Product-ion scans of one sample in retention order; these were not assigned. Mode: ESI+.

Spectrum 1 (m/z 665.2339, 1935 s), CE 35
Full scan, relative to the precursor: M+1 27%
+++ (> 50 %): 527.339 | ++ (10–50 %): 526.500 | + (≤ 10 %): 251.289	307.284	349.206	365.269	453.082	496.720	497.494	528.391

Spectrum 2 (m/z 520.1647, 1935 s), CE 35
+++ (> 50 %): 320.816	323.177	338.832	502.739 | ++ (10–50 %): 147.065	162.957	165.028	308.906	326.784	357.229	484.808	501.276 | + (≤ 10 %): 177.095	277.046	285.235	302.855	319.278	325.189	331.840	335.190	343.352	344.138	351.246	356.119	358.381	371.008	389.280	433.960	440.405	454.180	457.318	458.363	467.032	474.204	478.560	511.272

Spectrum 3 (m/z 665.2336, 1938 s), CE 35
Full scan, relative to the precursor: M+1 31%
+++ (> 50 %): 527.300 | + (≤ 10 %): 219.202	251.253	307.172	349.381	365.286	425.245	453.375	497.408	526.346	528.307	647.506

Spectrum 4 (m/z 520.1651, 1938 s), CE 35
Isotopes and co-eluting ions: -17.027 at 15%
+++ (> 50 %): 309.012	321.066	338.822	484.696	502.504 | ++ (10–50 %): 147.081	163.035	165.046	323.197	356.174	475.478	501.411 | + (≤ 10 %): 230.830	284.881	302.844	311.083	326.775	343.271	343.992	347.273	351.170	357.109	357.945	369.217	370.659	375.019	386.332	389.330	417.286	431.182	455.013	457.394	459.373	460.461	476.336	510.803

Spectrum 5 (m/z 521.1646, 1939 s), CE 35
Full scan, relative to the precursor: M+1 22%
+++ (> 50 %): 309.018	320.936	338.865 | ++ (10–50 %): 147.093	162.943	165.024	321.985	323.102	484.733	485.732	502.454	503.126 | + (≤ 10 %): 176.848	269.256	284.246	303.207	310.090	320.241	326.358	339.890	344.212	356.226	357.172	359.260	373.181	391.189	405.213	422.227	430.109	445.205	466.891	472.972	477.359	511.415	512.145	514.440

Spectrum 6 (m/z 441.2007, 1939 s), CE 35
+++ (> 50 %): 252.208	320.942	338.879 | ++ (10–50 %): 251.166	320.217	339.906 | + (≤ 10 %): 145.113	159.016	162.936	176.830	183.085	201.016	219.183	245.248	248.856	253.154	302.350	303.327	312.968	317.034	321.991	326.957	335.136	356.404	357.308	374.828	389.078	397.043	407.075	420.165	424.420	425.200	429.190	433.504	434.368

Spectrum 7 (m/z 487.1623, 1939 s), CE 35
+++ (> 50 %): 355.188 | ++ (10–50 %): 381.395	398.320	399.172 | + (≤ 10 %): 193.087	251.164	339.192	380.676	469.312

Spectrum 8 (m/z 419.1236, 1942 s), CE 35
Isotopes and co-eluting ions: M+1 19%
+++ (> 50 %): 287.146 | ++ (10–50 %): 286.232 | + (≤ 10 %): 167.082	221.061	273.226

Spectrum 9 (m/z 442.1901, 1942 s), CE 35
+++ (> 50 %): 251.156 | ++ (10–50 %): 252.126	321.010	338.889 | + (≤ 10 %): 144.989	162.795	219.149	374.151	423.334	424.342

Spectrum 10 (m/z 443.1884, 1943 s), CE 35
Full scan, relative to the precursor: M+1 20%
+++ (> 50 %): 320.811	338.963 | ++ (10–50 %): 251.124	252.127	338.315	339.973 | + (≤ 10 %): 144.980	162.955	249.158	302.970	321.811	357.184	374.050	375.227	397.123	404.175	407.177	424.963	433.798	434.421

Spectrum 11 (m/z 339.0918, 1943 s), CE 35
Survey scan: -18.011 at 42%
+++ (> 50 %): 321.093 | ++ (10–50 %): 158.989	177.030	303.101	320.211 | + (≤ 10 %): 130.972	145.165	188.870	190.226	191.151	195.122	207.069	217.262	221.130	227.125	229.154	231.206	235.271	248.996	263.135	267.023	275.229	276.231	279.251	281.313	284.827	293.364	294.232	295.075	298.053	301.856	307.370	308.285	311.156	318.930	330.008

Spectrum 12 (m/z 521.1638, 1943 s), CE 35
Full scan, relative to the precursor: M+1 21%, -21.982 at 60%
+++ (> 50 %): 308.954	321.012	323.082	338.903	485.030	502.818 | ++ (10–50 %): 147.095	162.894	165.005	309.898	311.133	326.663	345.276	357.209	391.026	405.214	458.476	462.355	474.001	484.296	503.722	511.332	512.879 | + (≤ 10 %): 177.067	219.112	307.998	395.835	399.084	433.865	439.709	448.721	461.036	467.270	477.060	485.942	489.300

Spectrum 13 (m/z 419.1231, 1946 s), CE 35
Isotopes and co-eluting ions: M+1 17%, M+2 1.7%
+++ (> 50 %): 287.131 | ++ (10–50 %): 286.319 | + (≤ 10 %): 166.965	273.182

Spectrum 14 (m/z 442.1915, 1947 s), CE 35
+++ (> 50 %): 320.962	338.910 | ++ (10–50 %): 251.154 | + (≤ 10 %): 144.956	162.956	219.049	248.983	252.263	302.960	319.119	320.209	356.207	374.131	396.971	401.139	409.801	423.424	424.363

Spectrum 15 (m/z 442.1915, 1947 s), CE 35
+++ (> 50 %): 338.857 | ++ (10–50 %): 320.283	320.947 | + (≤ 10 %): 144.982	163.179	249.083	251.110	252.292	302.901	322.021	339.918	356.948	375.240	407.105	425.152

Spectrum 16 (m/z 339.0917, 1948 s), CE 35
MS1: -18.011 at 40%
+++ (> 50 %): 321.122 | ++ (10–50 %): 162.984	177.046	249.235	303.069	320.153 | + (≤ 10 %): 99.954	145.076	158.973	208.106	222.929	231.032	235.273	251.140	257.221	267.189	272.891	274.118	275.138	276.115	279.284	282.757	285.221	289.335	290.302	292.200	293.170	294.049	297.986	302.244	307.952	309.138	316.099	318.059	327.007	330.238

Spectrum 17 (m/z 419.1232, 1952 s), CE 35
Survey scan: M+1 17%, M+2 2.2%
+++ (> 50 %): 287.170 | ++ (10–50 %): 286.249 | + (≤ 10 %): 167.028	273.197

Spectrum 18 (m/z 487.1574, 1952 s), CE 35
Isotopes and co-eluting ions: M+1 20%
+++ (> 50 %): 355.185 | + (≤ 10 %): 193.099	399.101	469.072

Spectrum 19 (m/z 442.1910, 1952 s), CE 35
+++ (> 50 %): 320.934	338.976 | ++ (10–50 %): 251.174	338.228 | + (≤ 10 %): 145.074	163.007	176.976	233.165	249.002	252.215	295.344	302.995	319.706	344.140	345.261	354.001	356.119	367.993	373.930	389.045	397.209	399.308	405.017	406.979	424.472	425.205	433.235

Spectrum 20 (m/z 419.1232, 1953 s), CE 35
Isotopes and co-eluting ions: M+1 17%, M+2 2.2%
+++ (> 50 %): 287.106	288.213 | + (≤ 10 %): 167.134	273.199	274.151	301.309

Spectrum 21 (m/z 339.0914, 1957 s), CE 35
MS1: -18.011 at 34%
+++ (> 50 %): 321.178 | ++ (10–50 %): 177.165	302.163	303.131	320.385 | + (≤ 10 %): 144.989	159.070	162.919	183.119	207.153	215.060	217.113	230.976	251.139	257.158	260.992	267.217	273.247	274.311	276.051	276.999	279.269	284.749	290.124	291.074	292.231	293.158	294.220	298.043	300.972	304.353	307.357	311.152	316.237	325.143	330.056

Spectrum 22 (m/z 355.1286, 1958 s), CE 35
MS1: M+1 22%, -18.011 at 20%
+++ (> 50 %): 337.145 | ++ (10–50 %): 193.084 | + (≤ 10 %): 174.981	183.022	233.109	319.250

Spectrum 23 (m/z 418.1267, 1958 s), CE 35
+++ (> 50 %): 286.196 | + (≤ 10 %): 272.232	285.268	303.362	399.225	400.194

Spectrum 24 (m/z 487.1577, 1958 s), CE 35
+++ (> 50 %): 355.228 | + (≤ 10 %): 192.974	354.166	399.173	469.246

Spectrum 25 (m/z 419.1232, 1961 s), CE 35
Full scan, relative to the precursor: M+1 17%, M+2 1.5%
+++ (> 50 %): 287.120 | ++ (10–50 %): 288.140 | + (≤ 10 %): 166.978	273.188	274.176

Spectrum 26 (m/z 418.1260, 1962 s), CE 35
+++ (> 50 %): 286.075 | + (≤ 10 %): 272.104

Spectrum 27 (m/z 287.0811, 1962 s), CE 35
+++ (> 50 %): 166.988 | ++ (10–50 %): 121.068	140.988 | + (≤ 10 %): 103.015	140.165	166.137	268.330	269.143

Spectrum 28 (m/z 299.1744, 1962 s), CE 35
+++ (> 50 %): 241.091 | ++ (10–50 %): 169.196	281.103 | + (≤ 10 %): 111.013	131.000	151.075	167.040	195.190	223.117	237.271	253.066

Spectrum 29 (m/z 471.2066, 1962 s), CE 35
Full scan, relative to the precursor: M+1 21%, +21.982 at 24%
+++ (> 50 %): 338.999	453.093 | ++ (10–50 %): 177.094	207.102	263.102	291.314	294.952	309.233	320.060	321.070	341.188	362.975	379.398	381.223	382.811	383.461	406.384	428.215	434.868	461.741	462.425 | + (≤ 10 %): 159.158	195.196	243.977	289.212	303.028	317.294	329.138	355.209	357.025	380.068	395.087	405.695	412.811	417.226	426.946

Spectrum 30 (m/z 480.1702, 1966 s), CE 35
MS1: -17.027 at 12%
+++ (> 50 %): 462.356 | ++ (10–50 %): 168.884	249.054	295.055	300.689	330.904	347.271	349.367	379.169	399.319	402.652	441.365	461.260	463.254	464.368	471.262 | + (≤ 10 %): 225.084	235.040	247.310	258.935	303.290	306.368	332.264	348.095	350.219	363.114	364.220	365.420	368.883	391.701	429.294	435.311	436.486	443.365	444.194	468.734

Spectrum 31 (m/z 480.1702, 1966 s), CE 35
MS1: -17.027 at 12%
+++ (> 50 %): 462.430	463.302 | ++ (10–50 %): 294.993	330.888	333.151	346.819	351.255	445.158 | + (≤ 10 %): 169.071	253.244	259.120	265.119	303.837	306.954	319.140	320.962	331.910	335.114	348.158	349.111	358.775	359.441	376.827	390.967	393.945	403.217	409.333	413.126	419.315	427.127	433.089	437.210	449.460	452.524	459.394	466.911

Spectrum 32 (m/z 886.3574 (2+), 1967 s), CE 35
+++ (> 50 %): 485.427	607.305	614.479	615.514	867.721	868.457	1138.502	1139.416	1164.678	1165.755	1286.455 | ++ (10–50 %): 449.220	484.385	507.162	597.488	606.099	691.290	708.532	709.306	715.585	817.583	821.299	828.821	914.497	915.593	932.698	933.709	1045.501	1056.736	1140.204	1147.729	1156.557	1157.618	1163.822	1287.610	1374.809

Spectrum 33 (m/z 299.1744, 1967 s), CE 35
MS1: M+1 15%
+++ (> 50 %): 241.125 | ++ (10–50 %): 169.060 | + (≤ 10 %): 111.028	130.983	151.164	180.937	194.988	223.127	253.113	281.268

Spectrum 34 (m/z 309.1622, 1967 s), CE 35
+++ (> 50 %): 217.100	245.103 | ++ (10–50 %): 263.163 | + (≤ 10 %): 145.124	215.168	291.177

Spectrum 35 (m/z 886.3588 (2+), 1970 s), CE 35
+++ (> 50 %): 607.207	868.115	1164.763 | ++ (10–50 %): 484.325	485.396	507.204	597.409	606.072	614.393	615.388	708.430	709.392	715.492	817.597	915.554	932.615	933.553	1057.466	1138.499	1139.448	1146.434	1147.618	1156.321	1157.385	1164.152	1165.806	1268.361	1286.528	1287.490 | + (≤ 10 %): 506.559	954.417	955.422	1044.850	1264.739	1265.879	1374.581

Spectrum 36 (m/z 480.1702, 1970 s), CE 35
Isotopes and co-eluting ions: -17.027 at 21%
+++ (> 50 %): 258.955	300.687	330.740	331.345	347.078	461.235	471.236 | ++ (10–50 %): 169.154	231.213	235.071	248.201	249.088	264.163	265.151	275.191	294.959	303.368	318.128	332.312	333.077	349.320	350.240	353.286	364.219	379.272	380.369	400.352	401.476	414.898	416.124	418.445	435.304	442.271	443.152	444.371	471.946

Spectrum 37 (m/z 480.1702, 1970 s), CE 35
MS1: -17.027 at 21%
+++ (> 50 %): 463.263 | ++ (10–50 %): 169.017	294.941	300.795	319.250	330.927	333.165	351.294	406.792	437.364	445.301	461.888	467.773	472.311 | + (≤ 10 %): 219.137	247.273	248.968	282.897	296.139	305.200	313.172	359.034	363.266	365.413	375.307	379.151	391.204	394.146	399.219	416.846	419.278	421.169	427.128	435.167	464.042	468.694

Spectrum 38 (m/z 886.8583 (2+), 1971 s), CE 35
+++ (> 50 %): 485.327	507.261	607.250	615.421	868.572	1165.724 | ++ (10–50 %): 397.329	484.377	597.427	606.465	614.650	709.318	715.569	817.567	829.384	838.929	867.950	915.591	932.619	933.545	1056.994	1062.780	1063.723	1138.701	1139.604	1147.743	1157.470	1164.872	1166.782	1265.778	1286.582	1287.405	1288.267 | + (≤ 10 %): 820.255	955.480	1146.833

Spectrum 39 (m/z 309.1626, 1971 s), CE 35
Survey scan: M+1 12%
+++ (> 50 %): 217.130	245.160 | ++ (10–50 %): 263.135 | + (≤ 10 %): 145.078	214.972	216.103	244.201	291.173

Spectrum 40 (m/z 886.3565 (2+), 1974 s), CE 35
+++ (> 50 %): 485.376	607.127	615.509	867.792	1164.728	1165.724 | ++ (10–50 %): 435.092	484.235	506.112	507.172	596.433	597.433	606.177	614.424	708.572	709.427	838.408	839.265	868.517	914.674	915.617	932.862	933.742	955.431	1056.430	1062.642	1138.343	1139.426	1146.758	1147.592	1156.326	1157.453	1163.639	1286.351	1287.683 | + (≤ 10 %): 1044.641

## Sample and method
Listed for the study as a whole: Petroselinum crispum, blank sample
Instrument: LTQ-FT (Thermo Fisher Scientific)
This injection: organism: Petroselinum crispum; treatment: cultivation shelf grown, 15N labeled; cultivar: Paramount
Project: LC-MS analysis of parsley
